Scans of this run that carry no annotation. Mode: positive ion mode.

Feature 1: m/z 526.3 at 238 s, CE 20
strong (>30%): 287.2 463.2
medium (5-30%): 181.1 288.2 333.2 464.2 526.3

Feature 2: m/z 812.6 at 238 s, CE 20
strong (>30%): 89.1 103.1 133.1 147.1 810.6
medium (5-30%): 87.1 101.1 117.1 177.1 191.1

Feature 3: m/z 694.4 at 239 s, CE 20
strong (>30%): 89.1 133.1 181.1 416.3
medium (5-30%): 101.1 103.1 147.1 177.1 191.1 596.4

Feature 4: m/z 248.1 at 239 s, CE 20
strong (>30%): 134.1 149.1 177.1 195.1 213.1
medium (5-30%): 95.1 107.1 131.1 137.1 159.1

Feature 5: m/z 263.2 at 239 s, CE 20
strong (>30%): 95.1 123.1 151.1
medium (5-30%): 79.1 81.1 105.1 141.1 169.1 187.1 227.1

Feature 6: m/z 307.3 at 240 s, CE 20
strong (>30%): 123.1

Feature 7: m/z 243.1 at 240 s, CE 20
strong (>30%): 95.1 123.1 151.1
medium (5-30%): 79.1 81.1 105.1 113.1 169.1 187.1 227.1

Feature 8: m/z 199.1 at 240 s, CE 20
strong (>30%): 79.1 91.1 93.1 121.1 124.1 135.1 163.1

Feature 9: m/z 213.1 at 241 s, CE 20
strong (>30%): 149.1 170.1 177.1 185.1
medium (5-30%): 89.1 91.1 95.1 107.1 117.1 131.1

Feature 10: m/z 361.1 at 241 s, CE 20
strong (>30%): 181.1
medium (5-30%): 182.1
weak (<5%): 141.1

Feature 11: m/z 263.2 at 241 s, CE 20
strong (>30%): 95.1 123.1 151.1
medium (5-30%): 79.1 81.1 105.1 141.1 169.1 187.1 227.1

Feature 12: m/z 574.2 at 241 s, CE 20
strong (>30%): 181.1
medium (5-30%): 182.1

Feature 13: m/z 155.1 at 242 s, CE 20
strong (>30%): 109.1 128.1
medium (5-30%): 67.0 70.1 82.1 100.1 155.1

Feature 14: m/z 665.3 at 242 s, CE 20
strong (>30%): 89.1 103.1 133.1 181.1 315.1 443.2 647.2 665.3
medium (5-30%): 461.2 529.2

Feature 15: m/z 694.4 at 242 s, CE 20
strong (>30%): 181.1
medium (5-30%): 89.1 103.1 133.1 147.1 177.1 182.1 416.3 596.4 597.4

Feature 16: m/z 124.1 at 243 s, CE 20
strong (>30%): 122.1 124.1

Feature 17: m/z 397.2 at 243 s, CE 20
strong (>30%): 181.1
medium (5-30%): 182.1

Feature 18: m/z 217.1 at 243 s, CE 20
strong (>30%): 85.0 91.1 93.1 135.1 153.1 163.1
medium (5-30%): 79.1 107.1 181.1 199.1

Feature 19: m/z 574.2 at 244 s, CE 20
strong (>30%): 181.1
medium (5-30%): 182.1

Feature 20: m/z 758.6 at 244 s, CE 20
strong (>30%): 184.1 758.6
medium (5-30%): 87.1 89.1 103.1 133.1 147.1 177.1 181.1 191.1

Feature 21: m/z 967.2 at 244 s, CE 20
strong (>30%): 181.1 361.1 574.2
medium (5-30%): 182.1 362.1 575.2 576.1
weak (<5%): 89.1 314.1

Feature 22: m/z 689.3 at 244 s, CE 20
strong (>30%): 89.1 181.1
medium (5-30%): 87.0 101.1 103.1 133.1 147.1 463.2 464.2 689.3

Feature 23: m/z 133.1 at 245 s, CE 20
strong (>30%): 79.1 104.1 105.0 105.0 106.1 133.1
medium (5-30%): 77.0 78.1 86.1 95.1

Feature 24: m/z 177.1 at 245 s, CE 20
strong (>30%): 124.1

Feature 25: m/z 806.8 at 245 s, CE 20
strong (>30%): 89.1 103.1 133.1 147.1 181.1 184.1 806.6
medium (5-30%): 101.1 177.1 191.1

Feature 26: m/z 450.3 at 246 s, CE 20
strong (>30%): 181.1 412.3 414.3 432.3
medium (5-30%): 229.1 339.3 413.3 415.3 433.3 450.3

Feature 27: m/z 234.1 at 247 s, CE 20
strong (>30%): 93.1 135.1 153.1 163.1 181.1 199.1
medium (5-30%): 91.1 107.1 107.1 117.1

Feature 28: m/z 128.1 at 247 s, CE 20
strong (>30%): 70.1 100.1

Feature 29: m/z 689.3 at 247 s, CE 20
strong (>30%): 181.1
medium (5-30%): 87.0 89.1 103.1 133.1 147.1 182.1 191.1 463.2 689.3

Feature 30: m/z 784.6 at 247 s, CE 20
strong (>30%): 89.1 133.1 184.1 782.6 784.6
medium (5-30%): 87.1 103.1 147.1 177.1 191.1

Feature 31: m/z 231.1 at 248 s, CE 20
strong (>30%): 91.1 93.1 135.1 152.1 163.1 177.1 181.1 199.1
medium (5-30%): 107.1 153.1

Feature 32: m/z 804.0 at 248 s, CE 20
strong (>30%): 89.1 103.1 133.1 147.1 181.1 184.1
medium (5-30%): 177.1 191.1 361.3 574.2

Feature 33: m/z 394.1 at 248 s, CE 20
strong (>30%): 181.1
weak (<5%): 376.3

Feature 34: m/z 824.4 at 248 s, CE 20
strong (>30%): 87.0 87.1 89.1 103.1 133.1 147.1 191.1
medium (5-30%): 101.1 177.1 824.4

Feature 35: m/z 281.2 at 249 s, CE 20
strong (>30%): 123.1

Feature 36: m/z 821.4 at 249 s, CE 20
strong (>30%): 89.1 103.1 133.1 147.1 191.1
medium (5-30%): 87.0 87.1 159.1 177.1 818.6

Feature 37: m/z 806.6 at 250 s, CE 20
strong (>30%): 89.1 103.1 133.1 147.1 181.1 184.1 806.6
medium (5-30%): 87.1 115.1 205.2

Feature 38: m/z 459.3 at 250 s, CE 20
strong (>30%): 187.1 255.2 257.2 441.3 443.3
medium (5-30%): 123.1 151.1 169.1 256.2 425.3

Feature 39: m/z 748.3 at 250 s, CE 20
strong (>30%): 89.1 103.1 133.1
medium (5-30%): 87.0 87.1 101.1 147.1 159.1 191.1 748.5

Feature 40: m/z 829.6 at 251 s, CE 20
strong (>30%): 89.1 103.1 133.1 147.1 177.1
medium (5-30%): 87.1 101.1 115.1 191.1 830.0

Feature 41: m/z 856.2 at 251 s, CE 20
strong (>30%): 89.1 103.1 133.1 191.1
medium (5-30%): 87.1 101.1 147.1 177.1 181.1 577.5

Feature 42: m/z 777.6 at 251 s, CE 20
strong (>30%): 89.1 103.1 133.1 147.1
medium (5-30%): 87.1 101.1 177.1 184.1 191.1 777.6

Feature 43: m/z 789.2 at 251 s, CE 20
strong (>30%): 89.1 103.1 133.1 147.1 177.1 184.1 191.1 786.6 787.6
medium (5-30%): 159.1

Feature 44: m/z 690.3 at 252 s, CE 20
strong (>30%): 89.1 181.1
medium (5-30%): 101.1 103.1 133.1 147.1 182.1 191.1 463.2 464.2

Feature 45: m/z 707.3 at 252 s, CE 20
strong (>30%): 89.1 103.1 133.1 147.1 181.1
medium (5-30%): 101.1 101.1 177.1 184.1 248.1

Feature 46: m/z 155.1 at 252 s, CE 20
strong (>30%): 100.1 109.1 128.1
medium (5-30%): 67.0 70.1 82.1 110.1 155.1
weak (<5%): 101.1 129.1

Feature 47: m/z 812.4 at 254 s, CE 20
strong (>30%): 89.1 103.1 133.1 147.1 184.1 810.6
medium (5-30%): 87.1 177.1 191.1 809.6

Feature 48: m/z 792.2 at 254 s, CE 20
strong (>30%): 89.1 103.1 133.1 147.1 177.1 191.1
medium (5-30%): 87.0 101.1 117.1 159.1

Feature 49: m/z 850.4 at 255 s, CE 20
strong (>30%): 89.1 103.1 133.1 147.1 177.1 191.1 575.5
medium (5-30%): 87.0 101.1 145.1

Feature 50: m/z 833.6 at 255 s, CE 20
strong (>30%): 89.1 103.1 133.1 147.1
medium (5-30%): 101.1 117.1 131.1 177.1 191.1 833.2

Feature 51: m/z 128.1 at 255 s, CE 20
strong (>30%): 70.1 100.1 128.1

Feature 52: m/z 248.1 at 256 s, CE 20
strong (>30%): 134.1
medium (5-30%): 109.1 135.1 137.1 155.1 177.1 195.1 213.1
weak (<5%): 131.1 159.1

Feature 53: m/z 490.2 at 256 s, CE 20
strong (>30%): 229.1 314.2 490.2
medium (5-30%): 103.0 112.1 255.2 315.2 473.3 490.3

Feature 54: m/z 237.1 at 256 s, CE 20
strong (>30%): 94.1

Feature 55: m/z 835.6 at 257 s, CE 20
strong (>30%): 89.1 103.1 133.1 147.1 191.1
medium (5-30%): 87.1 101.1 117.1 177.1 835.6

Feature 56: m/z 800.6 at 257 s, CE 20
strong (>30%): 89.1 103.1 133.1 147.1
medium (5-30%): 101.1 117.1 129.1 145.1 177.1 191.1

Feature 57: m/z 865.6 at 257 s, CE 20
strong (>30%): 87.1 89.1 101.1 103.1 117.1 133.1 145.1 147.1 177.1 191.1

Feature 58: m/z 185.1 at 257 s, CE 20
strong (>30%): 148.0 166.1

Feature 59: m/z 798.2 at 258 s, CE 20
strong (>30%): 89.1 103.1 133.1 147.1 585.3
medium (5-30%): 87.0 115.1 129.1 177.1 191.1

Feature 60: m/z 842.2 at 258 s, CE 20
strong (>30%): 89.1 103.1 133.1 147.1 191.1
medium (5-30%): 87.1 101.1 117.1 159.1 177.1

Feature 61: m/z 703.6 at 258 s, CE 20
strong (>30%): 184.1 703.6
medium (5-30%): 89.1 103.1 133.1 147.1 185.1 701.6
weak (<5%): 177.1 702.0

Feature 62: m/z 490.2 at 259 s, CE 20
strong (>30%): 229.1 314.2 490.2
medium (5-30%): 86.1 112.1 315.2 490.3

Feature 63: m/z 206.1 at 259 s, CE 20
strong (>30%): 76.1 206.1

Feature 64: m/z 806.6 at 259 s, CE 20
strong (>30%): 89.1 103.1 133.1 147.1 184.1 806.6
medium (5-30%): 101.1 145.1 177.1 191.1

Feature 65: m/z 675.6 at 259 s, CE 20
strong (>30%): 184.1 675.6
medium (5-30%): 89.1 103.1 133.1 147.1 177.1 191.1 673.5
weak (<5%): 185.1

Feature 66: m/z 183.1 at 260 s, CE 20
strong (>30%): 96.0 100.1 124.1 124.1 148.0 166.1 181.1

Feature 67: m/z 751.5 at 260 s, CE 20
strong (>30%): 89.1 103.1 133.1 147.1 191.1
medium (5-30%): 101.1 117.1 161.1 177.1 751.5

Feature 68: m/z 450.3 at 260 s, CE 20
strong (>30%): 414.3
medium (5-30%): 339.3 415.3 432.3 450.3

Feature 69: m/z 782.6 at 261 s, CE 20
strong (>30%): 89.1 133.1 184.1 782.6
medium (5-30%): 103.1 145.1 147.1 177.1 191.1 780.6

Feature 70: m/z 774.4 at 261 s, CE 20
strong (>30%): 89.1 103.1 133.1 147.1 191.1
medium (5-30%): 87.1 101.1 101.1 115.1 177.1

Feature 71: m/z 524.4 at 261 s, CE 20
strong (>30%): 104.1 184.1 522.4 524.4
medium (5-30%): 185.1
weak (<5%): 86.1

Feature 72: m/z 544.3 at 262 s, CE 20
strong (>30%): 104.1 184.1 544.3
medium (5-30%): 542.3
weak (<5%): 86.1 105.1 185.1 526.3

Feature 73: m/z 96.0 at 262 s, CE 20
strong (>30%): 79.0 96.0

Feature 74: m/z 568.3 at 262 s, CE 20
strong (>30%): 104.1 184.1 568.3
weak (<5%): 550.3

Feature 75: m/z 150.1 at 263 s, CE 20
strong (>30%): 86.1
medium (5-30%): 136.0
weak (<5%): 87.1 90.0 108.0

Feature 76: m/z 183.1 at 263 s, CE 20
strong (>30%): 96.0 100.1 124.1 124.1 148.0 166.1 181.1

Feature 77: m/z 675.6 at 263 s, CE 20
strong (>30%): 184.1 675.6
medium (5-30%): 89.1 103.1 133.1 147.1 191.1 673.5
weak (<5%): 177.1 185.1

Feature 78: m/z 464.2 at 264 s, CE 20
strong (>30%): 288.2 464.2
medium (5-30%): 203.1 414.3

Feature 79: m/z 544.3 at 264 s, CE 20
strong (>30%): 104.1 184.1 544.3
medium (5-30%): 542.3
weak (<5%): 86.1 105.1 185.1 526.3

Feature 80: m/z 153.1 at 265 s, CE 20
strong (>30%): 92.1 109.1 128.1 136.0
medium (5-30%): 70.1 80.1 82.1 86.1 100.1 108.0

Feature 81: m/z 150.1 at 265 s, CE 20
strong (>30%): 86.1
medium (5-30%): 92.1 108.0 136.0
weak (<5%): 87.1 90.0

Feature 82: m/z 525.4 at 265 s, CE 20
strong (>30%): 104.1 184.1 525.4
medium (5-30%): 105.1 185.1 506.4 522.4 523.4
weak (<5%): 86.1

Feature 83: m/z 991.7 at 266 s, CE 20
strong (>30%): 991.7
medium (5-30%): 496.3 989.7
weak (<5%): 497.4 520.3 524.4 544.3 599.4

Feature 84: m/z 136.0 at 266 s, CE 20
strong (>30%): 79.1 92.1 105.0 106.1 108.0 134.1 136.0

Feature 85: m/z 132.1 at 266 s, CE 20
strong (>30%): 79.1 86.1 105.0 106.1

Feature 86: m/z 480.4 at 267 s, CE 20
strong (>30%): 104.1 184.1 480.4
medium (5-30%): 86.1 240.1

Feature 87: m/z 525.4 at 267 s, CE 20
strong (>30%): 104.1 184.1 525.4
medium (5-30%): 105.1 185.1 506.4 522.4 523.4
weak (<5%): 86.1

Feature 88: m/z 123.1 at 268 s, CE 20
strong (>30%): 80.1 123.1

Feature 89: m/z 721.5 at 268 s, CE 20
strong (>30%): 89.1 103.1 133.1 147.1 177.1
medium (5-30%): 101.1 101.1 129.1 191.1 496.3

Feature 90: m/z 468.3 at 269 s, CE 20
strong (>30%): 184.1 468.3
medium (5-30%): 104.1

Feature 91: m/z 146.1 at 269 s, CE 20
strong (>30%): 84.1 146.1

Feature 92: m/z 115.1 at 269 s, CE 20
strong (>30%): 70.1 72.1

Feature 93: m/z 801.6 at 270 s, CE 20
strong (>30%): 89.1 103.1 133.1 147.1 177.1 191.1
medium (5-30%): 85.1 87.1 101.1 205.1

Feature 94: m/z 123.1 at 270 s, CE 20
strong (>30%): 80.1 123.1
medium (5-30%): 78.0 96.0

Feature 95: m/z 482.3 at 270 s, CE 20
strong (>30%): 104.1 184.1 480.4 482.3
medium (5-30%): 482.4

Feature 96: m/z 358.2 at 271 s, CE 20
strong (>30%): 89.1 103.0 133.1 341.2

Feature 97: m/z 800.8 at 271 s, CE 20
strong (>30%): 89.1 101.1 103.1 133.1 147.1
medium (5-30%): 87.0 101.1 117.1 191.1 235.2

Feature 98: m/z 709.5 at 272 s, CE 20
strong (>30%): 89.1 103.1 133.1 147.1 191.1
medium (5-30%): 87.0 177.1

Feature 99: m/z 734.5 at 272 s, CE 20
strong (>30%): 89.1 103.1 133.1 147.1 184.1
medium (5-30%): 87.0 101.1 177.1 191.1

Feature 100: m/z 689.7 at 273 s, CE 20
strong (>30%): 89.1 103.1 133.1 147.1 177.1 184.1 191.1 689.6

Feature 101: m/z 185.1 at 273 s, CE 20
strong (>30%): 166.1

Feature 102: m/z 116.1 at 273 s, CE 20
strong (>30%): 71.1 72.1

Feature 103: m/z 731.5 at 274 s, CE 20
strong (>30%): 89.1 103.1 133.1 147.1 184.1
medium (5-30%): 129.1 145.1 177.1 191.1

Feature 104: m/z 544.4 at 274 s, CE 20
strong (>30%): 104.1 184.1 544.3
medium (5-30%): 542.3
weak (<5%): 86.1 105.1 185.1 526.3

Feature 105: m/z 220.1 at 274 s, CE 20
strong (>30%): 85.0 93.1 121.1 139.1 149.1 167.1 185.1
medium (5-30%): 79.1 107.1 203.1

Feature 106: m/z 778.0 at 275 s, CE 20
strong (>30%): 89.1 103.1 133.1
medium (5-30%): 101.1 117.1 145.1 147.1 177.1 184.1 191.1

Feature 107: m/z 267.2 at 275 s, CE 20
strong (>30%): 99.0

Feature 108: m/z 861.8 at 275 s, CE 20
strong (>30%): 89.1 101.1 103.1 133.1 496.3

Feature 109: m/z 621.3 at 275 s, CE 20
strong (>30%): 361.3 363.3 603.3

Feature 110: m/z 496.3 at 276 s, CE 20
strong (>30%): 104.1 184.1 496.3
medium (5-30%): 185.1
weak (<5%): 86.1 105.1 478.3 494.3

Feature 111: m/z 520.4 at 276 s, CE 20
strong (>30%): 104.1 184.1 520.3
medium (5-30%): 185.1
weak (<5%): 86.1 105.1 502.3

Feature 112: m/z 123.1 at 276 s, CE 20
strong (>30%): 80.1 123.1
medium (5-30%): 78.0 96.0

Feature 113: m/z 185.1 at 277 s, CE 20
strong (>30%): 107.1 121.1 148.0 166.1

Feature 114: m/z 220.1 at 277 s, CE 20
strong (>30%): 79.1 85.0 93.1 107.1 121.1 139.1 149.1 167.1 185.1
medium (5-30%): 111.1

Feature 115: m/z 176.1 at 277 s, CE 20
strong (>30%): 130.1

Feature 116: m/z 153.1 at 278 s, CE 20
strong (>30%): 92.1 108.0 109.1 128.1 136.0 153.1
medium (5-30%): 80.1 82.1 100.1 110.1

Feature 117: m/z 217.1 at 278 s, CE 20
strong (>30%): 85.0 93.1 107.1 121.1 139.1 149.1 167.1 185.1
medium (5-30%): 97.1 125.1

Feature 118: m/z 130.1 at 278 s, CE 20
strong (>30%): 86.1 130.1

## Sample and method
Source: Homo sapiens
Instrument: Bruker Impact II QqTOF
Clinical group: compensated NAFLD-related cirrhosis
Material: serum
Method: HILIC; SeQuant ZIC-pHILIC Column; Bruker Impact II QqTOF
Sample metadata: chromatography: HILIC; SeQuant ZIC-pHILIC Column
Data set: Cirrhosis-related metabolomics study
